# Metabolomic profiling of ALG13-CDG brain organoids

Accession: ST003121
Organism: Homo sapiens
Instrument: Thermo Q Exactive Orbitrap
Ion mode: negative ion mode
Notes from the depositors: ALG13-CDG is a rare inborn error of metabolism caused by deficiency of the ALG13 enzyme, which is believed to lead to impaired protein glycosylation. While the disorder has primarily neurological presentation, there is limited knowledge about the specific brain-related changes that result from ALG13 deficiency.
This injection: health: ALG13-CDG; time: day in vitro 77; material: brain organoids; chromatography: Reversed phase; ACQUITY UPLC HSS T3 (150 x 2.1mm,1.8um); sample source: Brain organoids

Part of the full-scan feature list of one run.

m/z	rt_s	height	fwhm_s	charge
351.264	1708	1.5e7	12	1
425.302	1708	3.9e6	12	1
268.228	1708	1.6e6	12	1
128.108	1709	2.1e6	13	1
222.150	1709	1.3e6	15	-
387.241	1709	5.7e5	14	-
349.285	1709	6.5e5	20	-
453.370	1710	9.6e6	14	1
269.212	1710	1.3e6	9	1
355.296	1710	5.4e5	14	-
393.348	1710	5.5e6	14	1
130.944	1712	1.6e7	7	-
312.218	1712	2.9e6	14	-
257.212	1712	6.5e5	9	-
439.354	1712	5.2e5	15	-
266.212	1712	1.5e7	13	1
302.189	1712	2.0e6	13	1
429.325	1712	7.1e5	15	1
533.433	1713	8.3e5	11	1
393.275	1713	2.1e6	13	1
453.297	1713	7.8e5	14	1
327.231	1714	5.6e5	7	-
141.017	1714	1.4e7	103	-
185.155	1715	2.4e6	13	1
423.286	1715	1.7e6	13	1
363.264	1715	1.5e6	12	1
362.196	1715	8.6e5	12	-
451.318	1716	1.2e6	24	-
326.223	1716	8.2e5	12	-
195.139	1716	5.3e5	11	-
346.202	1717	3.3e6	13	1
233.155	1717	3.0e6	13	1
411.286	1717	2.6e6	58	1
370.259	1717	1.8e6	12	-
322.238	1717	9.5e5	20	1
309.254	1718	9.8e5	14	1
369.275	1718	4.2e6	14	1
464.302	1718	1.4e6	12	1
477.334	1719	1.7e6	14	1
350.233	1719	1.2e6	17	1
347.233	1719	5.5e5	14	-
266.147	1719	5.1e5	9	-
342.228	1720	1.1e7	14	1
493.365	1720	8.9e5	20	-
302.233	1721	9.4e5	14	-
401.302	1722	1.1e6	13	1
375.265	1722	7.4e5	10	-
234.186	1723	3.0e6	12	1
355.259	1723	1.7e6	12	1
295.239	1723	9.3e5	12	-
398.291	1724	1.5e6	25	1
423.323	1724	1.1e6	37	1
309.153	1724	5.2e5	22	-
354.264	1725	1.9e6	25	-
384.275	1725	1.2e6	16	1
457.328	1725	6.1e5	12	-
415.317	1726	1.9e6	27	1
262.181	1727	9.7e5	14	-
279.196	1727	6.5e5	10	-
352.249	1728	2.1e6	16	-
379.260	1728	6.7e5	31	-
346.259	1729	1.6e6	12	1
399.286	1729	4.1e6	12	1
480.345	1730	1.0e6	12	1
269.212	1730	7.4e5	16	-
298.156	1731	5.1e6	6	1
444.308	1731	1.4e6	21	-
419.291	1731	1.2e6	51	-
396.275	1731	1.3e6	51	1
384.286	1731	6.8e5	21	-
130.944	1732	1.6e7	11	1
208.134	1732	2.0e6	16	-
296.223	1732	1.2e6	13	1
254.249	1732	5.6e5	10	-
357.275	1733	3.2e6	12	1
336.301	1733	5.7e5	13	-
311.222	1734	1.6e6	11	1
339.264	1735	1.4e6	11	1
401.338	1736	1.7e6	14	1
197.155	1736	1.4e6	25	1
400.307	1737	6.9e5	13	-
340.248	1738	9.8e5	29	1
206.155	1739	8.2e5	21	-
343.296	1739	7.4e5	13	-
392.244	1739	5.8e5	12	-
466.366	1741	7.6e5	11	-
267.216	1742	1.6e6	16	-
437.339	1743	3.1e6	12	1
263.165	1743	7.0e5	11	-
477.298	1743	5.4e5	14	-
309.174	1744	5.7e6	10	1
359.254	1744	1.7e6	15	1
362.269	1744	6.6e5	22	-
221.155	1745	6.0e5	12	-
441.297	1746	1.6e6	12	1
367.296	1746	5.4e5	27	-
295.227	1747	1.8e6	12	1
130.944	1747	1.3e7	2	-
433.307	1747	2.8e6	10	1
465.334	1747	2.6e6	12	1
493.329	1747	6.9e5	14	-
425.302	1750	1.4e7	12	1
279.163	1750	1.4e6	10	1
477.334	1750	1.3e6	24	1
434.303	1750	6.8e5	14	-
401.258	1750	1.5e6	13	1
323.233	1750	1.3e6	10	-
592.434	1750	6.1e5	12	1
271.228	1751	3.4e6	13	1
338.269	1752	7.9e5	25	-
307.275	1752	5.9e5	14	-
312.172	1753	3.5e6	4	-
393.348	1753	3.3e6	21	1
399.286	1753	2.5e6	14	1
336.254	1753	1.4e6	40	1
435.287	1753	1.0e6	25	1
185.155	1754	2.0e6	10	1
409.343	1754	1.2e6	10	1
479.386	1754	6.2e5	29	1
130.944	1754	1.5e7	7	-
268.228	1754	5.5e6	10	1
284.223	1755	2.8e6	21	1
330.228	1755	1.1e6	14	1
275.168	1755	8.4e5	10	-
258.207	1755	5.6e5	12	-
424.343	1757	8.8e5	19	1
323.168	1757	5.6e5	17	-
353.199	1757	3.7e6	9	1
385.307	1757	3.4e6	11	1
447.323	1757	2.5e6	11	1
252.160	1757	2.3e6	10	1
325.285	1757	1.7e6	12	1
427.281	1758	4.4e6	13	1
423.286	1758	9.5e5	14	-
368.263	1758	7.4e5	14	-
403.237	1758	6.3e5	8	-
320.306	1760	2.0e6	14	1
380.328	1760	1.2e6	13	1
365.280	1761	6.1e6	16	1
412.270	1761	2.3e6	12	1
321.210	1761	1.2e6	8	1
347.270	1761	8.8e5	12	1
309.254	1761	6.1e5	13	-
393.312	1761	5.5e5	20	-
415.317	1761	1.6e6	14	1
481.258	1762	5.7e5	9	-
130.944	1762	1.5e7	3	-
293.187	1762	5.9e5	12	-
180.176	1763	6.2e5	10	-
371.291	1763	1.5e7	10	1
397.226	1764	1.6e6	9	1
464.302	1764	1.0e6	14	1
404.280	1764	5.0e5	15	-
386.291	1765	4.0e6	12	1
130.944	1765	1.5e7	2	-
334.238	1765	2.7e6	11	1
354.312	1765	5.0e5	12	-
429.297	1766	1.1e6	16	1
441.333	1766	7.6e5	14	-
369.275	1767	4.6e6	13	1
363.264	1767	7.0e5	18	-
414.334	1767	6.2e5	18	-
348.254	1767	5.4e5	18	-
578.491	1768	6.5e5	25	-
402.276	1768	5.2e5	10	-
441.253	1769	5.5e5	10	-
357.275	1769	5.5e6	12	1
332.244	1769	5.2e5	12	-
313.238	1770	1.0e6	11	-
353.280	1770	2.4e6	16	1
382.259	1770	9.4e5	11	1
223.170	1770	5.9e5	12	-
184.134	1770	5.4e5	13	-
361.270	1770	5.3e5	16	-
156.139	1770	5.2e5	12	-
536.407	1772	8.5e5	26	-
337.285	1773	1.7e6	12	1
397.307	1773	1.4e6	14	1
323.189	1773	6.2e5	10	-
451.354	1773	1.0e6	14	-
281.106	1773	5.3e5	17	-
341.127	1774	2.4e6	15	-
366.265	1774	1.6e6	13	1
430.329	1774	1.3e6	31	1
449.302	1775	2.2e6	11	1
250.145	1775	1.9e6	12	-
415.354	1775	1.2e6	19	1
377.317	1775	5.3e5	12	-
430.365	1776	6.4e6	12	1
529.302	1776	2.9e6	9	1
293.179	1777	8.0e6	9	1
370.343	1777	1.4e6	12	1
359.254	1777	1.1e6	13	-
270.207	1777	9.3e5	12	1
262.181	1778	8.7e5	13	-
542.454	1778	6.1e5	40	-
336.217	1778	6.1e5	11	-
295.202	1778	8.1e5	15	-
466.366	1778	6.1e5	10	-
130.944	1779	1.4e7	7	-
507.274	1779	6.5e5	10	-
321.219	1780	6.0e5	9	-
421.307	1780	1.3e6	15	1
199.170	1781	3.7e6	10	1
297.243	1781	2.7e6	14	1
324.254	1781	1.1e6	17	1
372.294	1782	6.4e5	9	-
362.254	1783	3.6e6	13	1
205.160	1784	3.0e6	11	1
165.041	1784	1.5e6	10	-
269.187	1784	6.0e5	10	-
439.318	1784	1.2e6	28	1
379.296	1784	1.1e6	13	1
455.349	1784	5.5e5	16	-
346.249	1785	1.6e6	12	1
130.944	1786	1.2e7	2	-
428.313	1787	1.2e6	12	1
414.286	1787	9.8e5	14	1
380.280	1788	6.8e6	10	1
192.140	1788	1.0e6	12	-
354.264	1788	8.4e5	17	1
320.259	1788	7.7e5	11	-
356.235	1788	5.3e5	7	-
399.286	1789	1.3e6	14	1
213.197	1789	5.4e5	17	-
413.302	1789	1.8e7	11	1
139.077	1789	2.7e6	12	1
272.223	1790	3.4e6	10	1
296.223	1790	2.4e6	12	1
389.257	1790	1.7e6	11	-
482.360	1791	5.5e5	13	-
422.339	1791	5.1e5	14	-
330.228	1792	8.0e5	14	-
391.332	1792	5.3e5	17	-
340.249	1793	1.0e6	12	1
247.170	1793	6.6e5	10	-
319.227	1793	6.0e5	21	-
284.223	1794	5.0e6	13	1
400.307	1794	4.5e6	12	1
429.334	1794	2.0e6	12	1
407.291	1794	1.1e6	12	1
347.270	1794	8.4e5	12	-
653.302	1794	7.3e5	9	1
362.269	1794	6.7e5	23	-
129.056	1795	2.6e6	18	-
424.343	1795	1.6e6	17	1
453.334	1796	2.1e6	12	1
297.254	1796	1.2e6	12	-
441.297	1796	1.1e6	12	1
227.213	1796	7.4e5	13	-
421.380	1797	2.7e6	16	1
433.307	1798	2.5e6	11	1
337.205	1798	2.0e6	9	1
402.286	1798	5.0e5	25	-
337.285	1799	1.3e6	14	-
397.307	1799	2.6e6	13	1
371.291	1800	2.5e6	11	1
335.270	1800	1.4e6	17	1
424.307	1800	9.2e5	18	-
550.460	1802	1.1e6	10	1
463.149	1802	5.4e5	41	-
401.131	1804	1.7e6	57	-
485.360	1804	1.3e6	13	1
483.344	1804	1.3e6	21	-
531.318	1804	6.7e5	10	1
462.152	1804	6.4e5	36	-
353.316	1804	5.6e5	12	-
505.302	1805	2.5e6	10	1
413.338	1805	1.4e6	13	-
380.280	1806	1.4e7	9	1
339.199	1806	1.6e7	11	1
130.944	1806	1.2e7	9	-
461.152	1806	3.7e6	57	-
376.270	1806	3.5e6	13	1
320.259	1806	1.0e6	10	1
192.139	1806	9.0e5	13	-
356.235	1806	8.7e5	9	1
437.108	1806	5.8e5	28	-
269.187	1806	5.1e5	10	-
509.289	1807	2.0e6	10	1
368.280	1807	1.5e6	12	1
467.350	1807	1.4e6	16	1
366.265	1807	6.0e5	13	-
381.231	1808	1.2e6	9	1
271.228	1809	2.8e6	14	1
272.223	1809	2.5e6	10	1
299.234	1809	4.3e6	10	1
484.376	1809	5.2e5	13	-
653.302	1810	7.8e5	10	1
369.275	1810	3.0e6	12	1
429.297	1810	2.1e6	12	1
342.264	1810	1.2e6	10	1
455.328	1811	8.7e5	10	1
465.407	1811	5.3e5	10	-
234.186	1811	5.2e5	16	-
225.186	1812	9.1e5	16	-
299.259	1813	1.4e6	16	1
405.287	1813	1.2e6	10	1
405.311	1813	7.6e5	13	-
365.280	1814	1.8e6	12	1
481.329	1814	1.1e6	12	1
425.258	1814	6.1e5	9	-
283.239	1814	4.0e6	13	1
376.262	1814	1.4e6	9	1
386.291	1814	1.0e6	10	1
130.944	1815	1.2e7	7	-
142.124	1815	4.1e6	12	1
197.155	1815	1.9e6	11	1
340.285	1815	5.7e5	10	-
393.312	1815	2.1e6	12	1
441.370	1815	7.8e5	16	1
493.329	1816	8.7e5	12	-
438.359	1817	6.8e6	14	1
411.286	1817	8.7e5	13	-
442.292	1817	7.1e5	9	-
319.227	1818	1.5e6	11	1
487.354	1818	5.9e5	25	1
384.254	1818	5.3e5	11	-
284.223	1818	4.9e6	11	1
213.186	1818	9.1e5	22	-
431.313	1819	1.4e6	12	1
345.194	1819	5.6e5	11	-
416.302	1819	2.1e6	20	1
406.296	1819	6.3e5	16	-
114.093	1821	2.5e6	16	-
351.253	1821	9.6e5	9	1
130.944	1821	1.0e7	24	-
428.349	1821	4.4e6	11	1
368.328	1822	2.1e6	12	1
481.401	1822	5.9e5	18	1
196.171	1822	2.2e6	15	-
408.359	1822	6.0e5	12	1
468.381	1823	7.3e5	10	1
354.264	1825	4.5e6	11	1
417.333	1825	1.3e6	14	1
397.307	1826	1.4e6	20	-
391.274	1828	1.4e6	22	1
415.354	1828	1.3e6	29	1
401.302	1829	1.4e6	57	1
139.077	1829	1.3e6	16	-
403.273	1829	1.1e6	13	-
415.317	1829	1.3e7	23	1
158.119	1829	1.2e7	41	1
427.318	1829	5.8e6	13	1
304.228	1829	1.2e6	18	1
486.392	1829	7.0e5	40	-
227.213	1830	7.0e6	13	1
496.412	1830	2.6e6	15	1
413.375	1832	5.0e6	11	1
248.202	1832	2.4e6	10	1
240.233	1832	7.8e5	10	-
471.381	1832	6.8e5	34	-
403.296	1833	1.9e6	12	1
335.270	1833	1.2e6	13	1
272.223	1833	1.1e6	10	1
251.201	1834	3.0e6	10	1
463.318	1835	3.5e6	12	1
340.285	1835	5.7e5	12	-
501.355	1836	8.4e5	17	1
434.303	1836	6.3e5	15	-
486.428	1836	5.1e5	16	1
421.307	1837	2.7e6	12	1
426.370	1839	5.6e5	40	1
526.460	1840	1.2e6	18	-
393.294	1840	5.0e5	5	-
438.359	1841	1.7e7	13	1
378.337	1841	4.8e6	13	1
414.314	1841	8.3e5	13	-
424.343	1841	7.6e5	13	1
213.186	1841	5.4e5	12	-
172.098	1841	3.0e6	13	1
115.921	1842	1.7e7	6	-
212.166	1843	2.0e6	22	1
369.275	1843	1.5e6	12	1
130.944	1844	9.4e6	3	-
338.269	1844	9.5e5	12	1
427.391	1844	1.5e7	12	1
599.321	1844	1.2e6	10	1
759.664	1844	9.5e5	13	1
239.202	1844	6.3e5	13	-
499.339	1845	8.4e5	12	1
489.278	1846	8.8e5	9	1
403.318	1847	9.3e5	24	1
423.359	1847	9.0e5	16	1
483.381	1848	3.5e6	14	1
401.338	1848	1.9e6	14	1
554.455	1848	5.2e5	12	1
254.249	1848	1.8e6	13	-
530.370	1849	1.5e6	13	1
239.060	1849	1.2e6	10	-
468.381	1849	8.6e5	12	1
432.385	1849	7.7e5	21	-
699.299	1849	6.0e5	14	-
393.294	1850	5.4e5	7	-
473.283	1851	7.8e6	9	1
376.322	1851	6.9e5	21	1
413.375	1851	4.5e6	10	1
382.296	1851	4.4e6	11	1
698.295	1851	1.9e6	14	-
322.275	1851	6.4e5	10	-
